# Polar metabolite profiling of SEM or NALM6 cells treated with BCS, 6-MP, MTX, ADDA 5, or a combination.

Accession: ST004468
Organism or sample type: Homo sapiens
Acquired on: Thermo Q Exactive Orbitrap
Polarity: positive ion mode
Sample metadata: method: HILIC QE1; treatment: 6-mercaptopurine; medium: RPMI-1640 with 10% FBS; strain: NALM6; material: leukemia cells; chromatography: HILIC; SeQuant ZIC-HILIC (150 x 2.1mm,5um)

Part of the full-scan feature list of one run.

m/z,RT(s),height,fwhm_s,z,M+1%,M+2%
398.092,687,3.4e4,34,-,-,-
99.055,687,2.8e4,30,-,-,-
147.080,687,2.7e4,89,-,-,-
417.969,689,3.6e5,20,1,8,-
709.791,689,1.7e5,23,-,-,-
710.220,689,1.6e5,34,-,-,-
199.107,689,1.3e5,92,-,-,-
405.009,689,1.2e5,20,-,-,-
828.088,689,1.0e5,49,-,-,-
710.363,689,9.7e4,25,-,-,-
538.894,689,9.2e4,16,-,-,-
422.035,689,8.6e4,20,-,-,-
270.148,689,5.7e4,64,-,-,-
439.951,689,5.7e4,15,-,-,-
245.040,689,4.7e4,16,-,-,-
621.192,689,4.5e4,28,-,-,-
372.948,689,4.0e4,13,-,-,-
374.362,689,3.9e4,56,-,-,-
434.996,689,3.8e4,11,-,-,-
450.087,689,3.5e4,28,-,-,-
379.098,689,3.4e4,31,-,-,-
473.264,689,2.7e4,20,-,-,-
202.143,689,2.6e4,15,-,-,-
827.921,690,7.6e4,66,3,157,-
356.082,690,2.8e4,11,-,-,-
310.008,692,2.7e5,15,-,-,-
176.994,692,1.9e5,16,-,-,-
314.963,692,1.1e5,15,-,-,-
243.026,692,3.0e4,10,-,-,-
359.071,692,2.8e4,13,-,-,-
292.982,693,2.0e5,15,-,-,-
263.123,693,6.3e4,34,-,-,-
331.007,693,5.9e4,18,-,-,-
712.074,693,3.7e4,23,-,-,-
215.016,693,3.1e4,10,-,-,-
363.066,695,4.0e5,15,1,15,-
503.230,695,5.9e4,71,-,-,-
602.019,695,4.7e4,33,-,-,-
485.219,695,3.6e4,36,-,-,-
289.980,695,3.4e4,11,-,-,-
448.363,695,3.1e4,30,-,-,-
426.991,695,2.9e4,10,-,-,-
123.091,695,2.5e4,16,-,-,-
362.082,697,2.4e5,15,1,15,-
341.003,697,1.1e5,15,-,-,-
362.985,697,9.1e4,11,-,-,-
126.093,697,7.8e4,28,-,-,-
166.108,697,4.5e4,28,-,-,-
143.081,697,4.1e4,79,-,-,-
329.005,697,3.7e4,23,-,-,-
164.143,697,3.5e4,25,-,-,-
396.998,697,3.5e4,25,-,-,-
385.048,697,3.1e4,7,-,-,-
204.086,697,3.1e4,28,-,-,-
322.992,698,2.8e5,13,-,-,-
461.103,698,1.0e5,18,-,-,-
606.083,698,4.7e4,15,-,-,-
384.967,698,3.8e4,16,-,-,-
396.076,698,3.4e4,26,-,-,-
378.066,700,7.0e4,18,-,-,-
214.118,700,3.3e4,26,-,-,-
110.071,700,3.1e4,39,-,-,-
387.166,700,2.9e4,30,-,-,-
828.590,702,1.0e5,10,-,-,-
434.092,702,3.2e4,15,-,-,-
264.071,702,2.6e4,13,-,-,-
348.055,702,2.6e4,54,-,-,-
99.079,703,7.3e5,7,-,-,-
100.063,703,4.6e5,7,-,-,-
125.084,703,3.8e5,13,-,-,-
85.039,703,2.7e5,8,-,-,-
112.050,703,1.3e5,15,-,-,-
72.068,703,1.2e5,7,-,-,-
828.422,703,9.5e4,49,-,-,-
111.066,703,8.4e4,15,-,-,-
149.082,703,4.9e4,69,-,-,-
209.055,703,4.1e4,34,-,-,-
827.753,703,3.0e4,8,-,-,-
142.086,703,2.7e4,26,-,-,-
365.032,705,1.5e5,18,-,-,-
361.039,705,1.4e5,16,-,-,-
153.023,705,1.1e5,16,-,-,-
383.021,705,8.8e4,16,-,-,-
830.754,705,3.8e4,18,-,-,-
537.910,705,3.7e4,12,-,-,-
406.059,707,6.2e4,18,-,-,-
182.077,707,3.6e4,10,-,-,-
387.013,707,3.4e4,16,-,-,-
493.093,707,3.1e4,38,-,-,-
505.974,708,1.8e5,15,-,-,-
404.025,708,5.5e4,25,-,-,-
320.001,708,5.0e4,18,-,-,-
527.956,708,3.8e4,15,-,-,-
663.452,708,3.5e4,21,-,-,-
302.244,708,3.2e4,16,-,-,-
568.032,708,3.1e4,15,-,-,-
284.991,708,2.8e4,16,-,-,-
284.069,710,1.7e5,25,-,-,-
241.027,710,4.6e4,18,-,-,-
248.040,710,4.4e4,13,-,-,-
227.048,710,3.4e4,8,-,-,-
471.269,710,3.2e4,66,-,-,-
168.011,710,3.2e4,23,-,-,-
484.253,710,3.0e4,33,-,-,-
573.046,710,2.8e4,8,-,-,-
344.060,710,2.7e4,15,-,-,-
182.091,710,2.5e4,8,-,-,-
380.042,712,3.6e5,18,1,11,-
243.965,712,1.0e5,20,-,-,-
507.109,712,3.4e4,31,-,-,-
392.082,712,3.1e4,18,-,-,-
464.080,713,3.9e4,13,-,-,-
168.034,716,5.4e4,18,-,-,-
99.074,716,3.3e4,25,-,-,-
205.060,716,2.9e4,8,-,-,-
306.093,718,2.0e5,11,-,-,-
640.044,718,9.6e4,13,-,-,-
402.024,718,5.8e4,18,-,-,-
175.180,718,3.0e4,26,-,-,-
136.062,720,6.1e5,8,-,-,-
328.075,720,2.0e5,10,-,-,-
407.043,720,1.7e5,15,-,-,-
402.087,720,1.5e5,15,1,12,-
480.098,720,1.1e5,15,1,21,-
263.087,720,1.0e5,11,-,-,-
403.061,720,9.4e4,10,-,-,-
189.159,720,8.5e4,18,-,-,-
119.085,720,6.9e4,7,-,-,-
255.043,720,6.1e4,26,-,-,-
485.053,720,5.1e4,11,-,-,-
520.104,720,4.6e4,20,-,-,-
360.055,720,4.3e4,25,-,-,-
440.943,720,4.2e4,26,-,-,-
425.043,720,3.9e4,10,-,-,-
149.064,720,3.2e4,53,-,-,-
344.049,720,3.2e4,11,-,-,-
463.071,721,3.4e4,16,-,-,-
150.018,721,2.5e4,20,-,-,-
621.442,725,6.5e4,10,-,-,-
136.062,726,6.2e5,12,-,-,-
313.143,726,3.1e4,26,-,-,-
165.029,726,2.8e4,39,-,-,-
333.092,728,9.9e4,12,-,-,-
369.249,728,8.8e4,26,-,-,-
424.101,728,6.0e4,15,-,-,-
710.506,728,5.3e4,10,-,-,-
407.985,728,3.9e4,28,-,-,-
368.165,728,3.1e4,34,-,-,-
828.755,728,2.6e4,13,-,-,-
116.070,730,1.6e5,25,-,-,-
278.120,730,3.3e4,36,-,-,-
536.006,730,3.1e4,34,-,-,-
135.055,730,2.6e4,31,-,-,-
600.004,730,2.6e4,16,-,-,-
449.337,730,2.6e4,13,-,-,-
133.097,731,7.3e4,18,-,-,-
334.076,731,5.9e4,15,-,-,-
412.940,731,5.6e4,21,-,-,-
115.086,731,3.5e4,23,-,-,-
188.128,735,3.5e4,39,-,-,-
180.972,735,2.9e4,20,-,-,-
162.961,736,7.5e4,23,-,-,-
136.062,738,5.4e5,7,-,-,-
125.084,738,1.6e5,11,-,-,-
156.990,738,5.9e4,33,-,-,-
365.026,738,3.6e4,25,-,-,-
184.943,738,3.3e4,30,-,-,-
119.085,739,6.9e4,25,-,-,-
438.098,739,3.1e4,13,-,-,-
390.958,741,8.4e4,23,-,-,-
403.118,741,2.9e4,25,-,-,-
709.790,743,6.0e4,7,-,-,-
363.055,744,7.7e5,11,1,15,3
385.037,744,5.0e5,11,1,14,-
136.062,744,4.7e5,11,-,-,-
184.108,744,4.3e5,76,1,10,-
380.082,744,2.3e5,11,1,15,-
408.113,744,2.3e5,11,1,17,-
401.011,744,1.6e5,11,1,16,-
345.045,744,1.5e5,11,-,-,-
386.071,744,5.5e4,15,-,-,-
709.933,744,5.5e4,11,-,-,-
176.994,744,5.1e4,28,-,-,-
358.076,744,4.4e4,13,-,-,-
339.055,744,2.9e4,15,-,-,-
204.050,744,2.9e4,21,-,-,-
194.084,744,2.8e4,28,-,-,-
327.034,744,2.8e4,11,-,-,-
405.009,744,2.6e4,28,-,-,-
523.997,746,2.9e5,13,1,15,-
407.019,746,6.1e4,11,-,-,-
317.050,746,3.8e4,11,-,-,-
230.113,746,2.8e4,38,-,-,-
130.050,756,1.8e5,20,-,-,-
125.084,756,1.6e5,13,-,-,-
347.071,756,1.4e5,20,-,-,-
124.082,756,1.2e5,30,-,-,-
161.128,756,6.7e4,25,-,-,-
119.085,756,5.9e4,16,-,-,-
439.043,756,5.8e4,15,-,-,-
